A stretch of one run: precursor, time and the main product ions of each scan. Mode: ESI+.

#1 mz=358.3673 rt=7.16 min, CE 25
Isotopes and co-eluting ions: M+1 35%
90.9769 2.9
106.0859 0.6
116.0529 0.6
161.0187 0.6
164.9195 0.5
168.9635 1.3
214.9814 0.9
215.0021 0.5
220.9339 1.2
221.9379 1.1
289.9251 0.6
290.9771 0.8
298.8773 2.6
340.3545 1.1
358.3672 100.0

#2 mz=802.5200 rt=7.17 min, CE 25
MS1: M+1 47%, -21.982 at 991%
86.0968 9.4
124.9998 1.6
146.9815 10.2
184.0729 100.0
206.0551 1.1
245.0186 1.2
250.2526 1.5
304.0914 7.5
305.0389 1.0
329.1116 3.0
363.1041 1.2
376.1128 2.9
388.1849 5.4
441.2376 1.5
472.2778 1.3
477.3176 1.5
489.3533 7.5
500.3104 3.9
501.2585 1.7
505.3499 6.3
513.2554 1.4
572.3323 2.0
573.4481 2.3
585.3377 1.3
613.3479 3.3
628.3914 1.5
629.3397 2.0
661.4750 1.4
672.4193 1.3
743.4622 1.2
784.5849 6.6

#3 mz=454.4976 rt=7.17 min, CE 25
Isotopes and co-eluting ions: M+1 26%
80.9480 0.7
90.9769 1.4
95.0857 1.0
413.2674 2.5
454.4975 100.0

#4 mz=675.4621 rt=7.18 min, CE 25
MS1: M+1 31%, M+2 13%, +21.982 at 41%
90.9770 1.0
183.0913 40.7
184.0730 19.6
185.0755 1.1
210.0785 2.1
211.0861 100.0
227.1539 9.8
253.1329 42.2
405.3257 7.2
423.3357 3.9
437.2290 3.3

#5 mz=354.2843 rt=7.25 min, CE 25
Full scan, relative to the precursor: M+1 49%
80.9480 3.8
82.9452 2.4
83.0856 1.6
87.0440 4.2
90.9770 8.3
91.0573 3.6
95.0856 1.3
97.1015 1.3
101.0961 2.8
103.0755 100.0
119.0700 5.0
121.0869 1.1
158.9636 1.4
163.1322 5.0
175.1326 5.8
184.0731 9.1
224.9548 1.2
258.8924 1.8
266.8582 1.0
285.0072 5.4
307.9137 1.5
309.2787 1.4
325.8740 2.4

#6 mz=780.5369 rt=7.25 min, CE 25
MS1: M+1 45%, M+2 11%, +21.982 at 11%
86.0968 4.1
124.9994 1.4
184.0729 100.0
222.0885 7.3
282.1099 1.9
341.1233 3.4
354.1306 3.4
537.3422 1.0
550.3477 3.4
650.4366 3.1

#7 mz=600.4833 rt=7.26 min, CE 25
89.0599 2.9
133.0853 3.9
177.1116 2.3
214.0196 3.8
256.2629 87.1
283.2633 5.6
288.9211 2.3
300.2893 58.1
383.3159 2.6
538.5182 33.0
540.4251 8.9
600.4760 100.0

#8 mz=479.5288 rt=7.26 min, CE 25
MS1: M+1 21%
90.9771 1.0
95.0858 1.2
121.1012 0.5
172.1155 0.6
184.0736 1.9
361.7936 1.1
379.8055 1.6
479.5296 100.0

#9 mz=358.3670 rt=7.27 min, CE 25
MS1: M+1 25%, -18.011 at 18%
80.9482 0.7
90.9769 3.3
161.0184 1.1
164.9200 0.9
168.9632 1.0
220.9352 2.0
221.9382 1.2
290.9764 0.5
298.8787 3.0
298.9140 0.8
340.3563 1.1
358.3674 100.0

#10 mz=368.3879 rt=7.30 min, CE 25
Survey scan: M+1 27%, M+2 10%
90.9770 4.9
102.0910 0.6
200.2007 1.1
214.1222 0.5
214.1460 0.6
220.9341 2.6
232.9070 0.8
284.2930 0.7
327.0768 0.7
344.9750 0.6
368.3868 100.0

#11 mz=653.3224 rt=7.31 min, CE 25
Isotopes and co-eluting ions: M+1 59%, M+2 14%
84.0325 15.2
90.9769 28.9
119.0860 29.7
184.0725 100.0
213.8095 59.5
280.0106 21.3
343.0631 17.4
586.0557 19.3
608.3939 24.6
653.3200 53.1

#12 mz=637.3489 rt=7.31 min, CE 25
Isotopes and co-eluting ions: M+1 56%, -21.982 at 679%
86.0966 1.3
90.9767 1.7
184.0729 100.0
185.0765 17.0
489.2593 5.7
637.3495 98.4

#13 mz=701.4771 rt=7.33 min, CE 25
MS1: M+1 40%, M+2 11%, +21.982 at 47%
183.0914 40.8
184.0729 14.6
184.0989 1.0
185.1068 1.1
210.0779 3.1
211.0862 100.0
227.1536 10.2
253.1330 41.5
431.3416 7.6
437.2318 4.1
449.3504 3.1
701.4713 1.8

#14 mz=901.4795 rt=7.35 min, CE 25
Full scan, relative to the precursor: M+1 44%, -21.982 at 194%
86.0966 1.6
104.1068 1.1
184.0727 1.9
214.9757 1.2
214.9976 1.7
268.9794 2.4
286.9898 100.0
304.9993 4.3
328.0154 1.9
347.1939 1.3
437.2013 1.3
483.1889 3.2
571.1748 1.2
575.5042 3.1
624.5034 1.6
645.2362 1.3
739.4227 2.4
781.4029 3.8
901.4755 80.5

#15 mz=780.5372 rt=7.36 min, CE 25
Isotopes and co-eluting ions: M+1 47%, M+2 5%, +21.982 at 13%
86.0968 3.9
124.9997 1.6
184.0729 100.0
222.0884 6.9
282.1102 1.7
341.1220 1.5
354.1303 3.4
373.1121 1.1
438.2249 1.0
550.3478 2.1
650.4355 1.4

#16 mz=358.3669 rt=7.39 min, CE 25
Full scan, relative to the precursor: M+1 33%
90.9771 3.5
161.0180 0.9
168.9634 1.1
220.9344 1.4
221.9378 1.2
289.9263 0.6
290.9761 0.6
298.8776 2.6
298.9187 0.7
330.8962 0.7
340.3569 1.1
358.3674 100.0

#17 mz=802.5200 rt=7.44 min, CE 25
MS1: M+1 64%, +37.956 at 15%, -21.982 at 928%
86.0968 13.6
146.9816 19.9
184.0729 100.0
185.0759 2.2
206.0546 1.4
214.2748 1.4
245.0183 2.3
304.0912 11.9
305.0385 2.2
318.1069 2.0
329.1107 4.3
363.1045 1.7
376.1117 4.9
388.1853 9.6
395.0936 1.5
441.2371 2.0
460.2091 1.5
461.3150 3.0
472.2788 2.3
477.3182 2.6
489.3542 11.1
500.3113 6.5
501.2587 2.8
505.3488 10.4
513.2610 1.6
544.3003 1.4
572.3300 3.5
573.4510 2.9
613.3431 4.9
618.4568 1.8
619.4605 12.0
628.3953 3.0
629.3447 2.6
672.4178 2.0
743.4545 5.8
784.5837 1.9

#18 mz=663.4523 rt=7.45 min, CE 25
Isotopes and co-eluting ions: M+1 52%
86.0968 1.5
133.1012 1.0
146.9816 1.9
184.0730 49.0
185.0762 8.4
214.0883 2.0
383.1400 2.6
439.2021 19.6
495.2650 100.0
539.4083 1.5
551.3275 78.6
607.3899 47.4

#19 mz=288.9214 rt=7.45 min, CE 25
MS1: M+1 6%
90.9769 100.0
220.9339 57.7
261.9602 1.3
288.9214 1.6

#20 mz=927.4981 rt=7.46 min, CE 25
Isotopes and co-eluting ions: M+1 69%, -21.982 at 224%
268.9787 2.8
283.0191 1.2
286.9896 100.0
305.0006 4.7
347.1958 1.1
463.2208 1.5
483.1884 2.7
525.1879 1.3
571.1635 2.4
645.2396 1.9
765.4401 1.5
807.4227 5.5
927.4944 71.1

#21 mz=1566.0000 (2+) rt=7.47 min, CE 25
86.0966 10.5
104.1071 12.4
141.1022 7.7
169.0971 5.4
204.0851 5.3
213.8181 15.0
266.1480 6.1
308.1967 11.1
421.2801 20.9
492.3160 10.1
534.3615 16.0
577.4110 5.9
605.4009 22.4
606.4037 11.1
642.2768 4.7
676.4363 28.8
677.4426 9.0
747.4716 21.5
748.4788 11.6
775.5015 13.3
776.5096 6.0
798.3798 5.2
800.5141 4.9
846.5420 21.6
847.5425 20.0
888.5753 6.8
889.6068 4.8
959.6254 9.0
960.6264 12.8
1025.5488 5.7
1072.6991 8.4
1073.7047 5.8
1442.3207 4.8
1557.0206 4.7
1565.9802 100.0
2265.7065 5.1

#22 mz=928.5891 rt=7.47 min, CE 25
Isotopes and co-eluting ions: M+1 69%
79.0546 1.6
81.0702 2.7
83.0859 1.3
86.0967 1.7
91.0545 1.6
93.0702 1.6
95.0858 3.1
104.1071 1.3
105.0700 1.6
109.1014 2.5
117.0704 1.3
119.0855 1.9
121.1012 2.3
131.0859 1.4
133.1012 1.8
135.1167 1.3
145.1014 1.3
146.9816 1.5
201.1635 1.4
213.8011 1.7
213.8243 1.6
265.2528 1.5
268.9794 2.5
286.9897 100.0
287.9935 16.0
305.0009 4.3
337.2736 3.3
339.2887 19.0
483.1912 1.7
484.1892 1.5
526.1903 1.3
623.5020 47.7
624.2596 1.4
646.2358 1.5
766.4447 1.4
808.4234 7.1

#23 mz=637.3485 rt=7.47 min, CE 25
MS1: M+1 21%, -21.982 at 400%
89.0601 2.1
90.9767 2.5
104.1067 1.6
106.9498 1.2
184.0730 59.9
185.0764 10.7
254.2553 1.3
489.2609 3.4
637.3486 100.0

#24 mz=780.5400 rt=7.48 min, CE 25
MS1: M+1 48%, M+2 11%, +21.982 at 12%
86.0968 3.9
124.9998 1.5
184.0728 100.0
185.0765 2.7
186.0768 1.2
222.0885 6.3
282.1098 1.9
341.1225 2.8
354.1304 3.1
550.3491 3.1
650.4360 1.4
780.5396 1.4

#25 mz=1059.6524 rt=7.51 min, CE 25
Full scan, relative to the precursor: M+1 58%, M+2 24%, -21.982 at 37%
370.9439 0.7
509.2059 0.5
568.1832 0.9
856.5740 6.7
865.4998 0.7
1059.6526 100.0

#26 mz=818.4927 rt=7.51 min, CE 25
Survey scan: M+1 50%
81.0701 2.2
86.0969 18.5
104.1072 3.0
120.9663 3.4
146.9814 15.8
162.9552 13.3
164.9535 2.2
184.0730 100.0
195.0031 2.4
218.0521 2.3
313.2729 3.7
314.2759 4.1
320.0649 8.2
321.0110 2.6
345.0867 2.3
386.2766 2.6
392.0849 3.6
404.1581 5.7
433.2307 21.1
434.2332 18.2
457.2150 2.2
488.2259 2.4
505.2331 17.8
506.2366 22.0
519.4387 3.9
521.4576 3.5
545.4531 4.5
567.4375 22.4
601.3152 2.8
601.5142 2.3
629.3148 5.4
635.4683 4.4
691.4285 18.1
750.5031 31.7
759.4376 7.2
818.4827 18.8

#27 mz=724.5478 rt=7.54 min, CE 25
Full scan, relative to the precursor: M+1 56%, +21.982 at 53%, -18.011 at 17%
86.0968 5.7
104.1072 2.8
124.9996 1.0
146.9815 8.8
184.0728 100.0
419.2225 1.2
420.2237 1.5
519.4403 2.4
541.4214 12.3
597.3845 1.7
656.4606 1.4
665.4131 6.3

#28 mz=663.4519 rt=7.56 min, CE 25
86.0968 1.9
124.9997 1.2
184.0728 100.0
185.0764 14.0
383.1400 1.1
439.2021 9.3
495.2646 46.0
551.3271 32.9
607.3895 19.2

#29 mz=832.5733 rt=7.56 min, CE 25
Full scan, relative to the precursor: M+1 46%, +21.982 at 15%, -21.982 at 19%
86.0967 4.4
104.1072 1.1
124.9998 1.6
184.0729 100.0
222.0885 1.0
236.2367 3.6
264.2677 2.9
299.0612 1.1
355.0701 1.4
490.4623 3.6
508.4723 1.3
647.5031 1.4
649.5153 4.1
773.5033 2.9
814.5723 2.0
832.5829 2.6

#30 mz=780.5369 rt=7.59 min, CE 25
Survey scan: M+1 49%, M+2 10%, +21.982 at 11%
86.0967 3.5
124.9998 1.5
184.0728 100.0
185.0765 4.4
186.0775 1.7
222.0884 5.9
282.1105 1.4
341.1226 1.9
354.1300 2.4
550.3488 4.4
780.5451 1.9

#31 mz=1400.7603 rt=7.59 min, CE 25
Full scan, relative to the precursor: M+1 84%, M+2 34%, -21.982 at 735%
104.9914 1.0
188.0289 1.3
204.0847 1.0
206.0397 1.8
248.0485 1.0
266.0606 1.4
285.0424 3.6
308.0706 2.2
327.0528 5.2
336.0659 27.4
354.0752 1.2
704.5406 5.0
722.5554 2.7
726.5214 1.3
744.5340 5.3
866.5935 1.1
884.6055 7.6
906.5803 5.3
1069.6735 1.6
1087.6841 100.0
1088.6879 3.8
1109.6566 2.6
1179.6711 8.0
1197.6733 2.1
1382.7511 10.0
1400.7612 35.6

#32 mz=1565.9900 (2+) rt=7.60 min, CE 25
86.0968 4.8
104.1073 9.5
141.1017 5.7
169.0968 4.8
184.0742 4.4
291.5218 5.0
308.1967 9.8
379.2329 8.9
421.2791 18.8
422.2865 5.1
492.3183 13.0
534.3661 14.5
535.3607 5.2
605.4043 16.3
606.4067 7.8
642.2833 4.2
648.4431 5.9
676.4390 22.1
677.4391 14.0
680.4528 4.2
747.4702 21.7
748.4786 12.3
775.4980 9.1
776.5040 8.3
798.3676 6.0
846.5427 21.8
847.5444 11.5
959.6223 11.9
960.6238 9.8
1072.7072 6.4
1073.7115 4.3
1087.6742 5.6
1129.7435 4.6
1406.9351 4.5
1454.9578 4.1
1565.9803 100.0

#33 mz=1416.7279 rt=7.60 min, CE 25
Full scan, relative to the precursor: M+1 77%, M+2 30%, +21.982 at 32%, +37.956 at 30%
104.1072 4.3
204.0863 6.0
283.0096 40.0
301.0201 22.9
336.0654 6.6
343.0304 38.0
352.0374 24.1
370.0423 6.6
412.0502 5.2
484.0741 21.4
486.0895 10.4
504.0974 15.0
564.2805 4.1
574.1052 29.9
666.3068 4.1
684.3221 7.3
760.4998 4.6
777.1846 4.2
884.6089 11.7
885.6041 4.1
904.5332 5.5
922.5491 60.2
957.4034 8.7
959.5000 14.6
960.4956 7.5
1087.6855 100.0
1088.6879 24.7
1089.6768 5.0
1103.6594 23.9
1125.6281 33.8
1163.5657 4.0
1195.6375 10.9
1213.6479 50.3
1251.6049 4.1
1398.7031 6.7
1416.7345 59.6

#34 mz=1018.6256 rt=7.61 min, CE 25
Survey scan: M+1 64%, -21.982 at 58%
856.5736 9.5
1018.6257 100.0

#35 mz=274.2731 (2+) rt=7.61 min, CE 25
256.2633 0.6
274.2733 100.0

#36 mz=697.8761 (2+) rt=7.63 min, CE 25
86.0968 14.8
138.0547 6.1
144.0652 6.4
146.9815 11.0
184.0735 13.5
186.0759 14.4
204.0863 21.5
252.2686 6.7
264.2682 100.0
265.2717 9.6
282.2786 10.3
283.5726 15.4
302.0551 14.2
363.0585 16.3
381.0708 10.7
441.7836 27.4
442.2853 11.9
450.7899 13.0
464.1050 11.4
514.4586 66.0
515.3738 9.4
515.4650 12.5
518.4940 12.2
520.5081 22.6
543.3230 96.3
543.8242 42.5
552.3280 49.0
552.8290 25.6
566.1367 14.7
630.4430 8.2
638.4509 84.4
639.3615 5.9
639.4626 16.9
654.1536 7.4
688.8691 7.9
857.2327 10.4

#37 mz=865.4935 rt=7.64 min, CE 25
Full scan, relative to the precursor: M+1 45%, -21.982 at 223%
124.9368 0.8
184.0730 12.0
185.0762 1.7
286.9893 3.1
463.2185 34.5
481.2296 2.4
509.2029 72.9
527.2141 2.6
865.4933 100.0

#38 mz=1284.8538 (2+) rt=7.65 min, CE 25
86.0968 26.4
129.1021 23.5
183.1485 56.2
199.1799 23.3
211.1443 83.3
213.8706 27.1
227.1751 26.6
260.1968 73.5
298.1548 28.6
310.2118 100.0
315.1814 31.0
324.2281 29.2
327.2030 22.7
381.2491 54.8
423.2964 29.5
438.2688 45.7
446.2754 63.7
494.3326 30.5
537.3337 67.5
559.3601 43.7
581.4041 22.7
607.4122 27.7
636.4082 38.2
650.4217 39.2
664.4404 22.2
672.4402 31.3
707.4391 36.8
749.4890 29.5
763.5072 55.4
764.4913 25.5
820.5305 29.0
862.5712 40.9
933.6158 47.7
990.6305 25.3
1139.7450 56.0
1140.7474 34.5

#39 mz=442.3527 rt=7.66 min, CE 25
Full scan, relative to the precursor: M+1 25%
90.9768 0.8
91.0545 13.4
245.2007 1.6
350.2907 10.8
442.3529 100.0

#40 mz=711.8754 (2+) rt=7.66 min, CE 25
86.0968 2.8
132.9869 1.9
146.9813 3.4
184.0729 100.0
226.0688 2.0
336.0659 18.8
337.0688 1.1
467.4111 1.1
529.4221 3.3
570.4583 3.0
588.4922 3.0
653.4157 2.9
702.8724 3.1
703.3738 1.0
711.8748 24.3
1087.6831 13.2
1088.6879 5.3

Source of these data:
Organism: Homo sapiens
Acquired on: ABI Sciex 6600 TripleTOF
Material: Cultured cells
Strain: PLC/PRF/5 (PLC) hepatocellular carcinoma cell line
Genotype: circLARP2 knockout
Sample: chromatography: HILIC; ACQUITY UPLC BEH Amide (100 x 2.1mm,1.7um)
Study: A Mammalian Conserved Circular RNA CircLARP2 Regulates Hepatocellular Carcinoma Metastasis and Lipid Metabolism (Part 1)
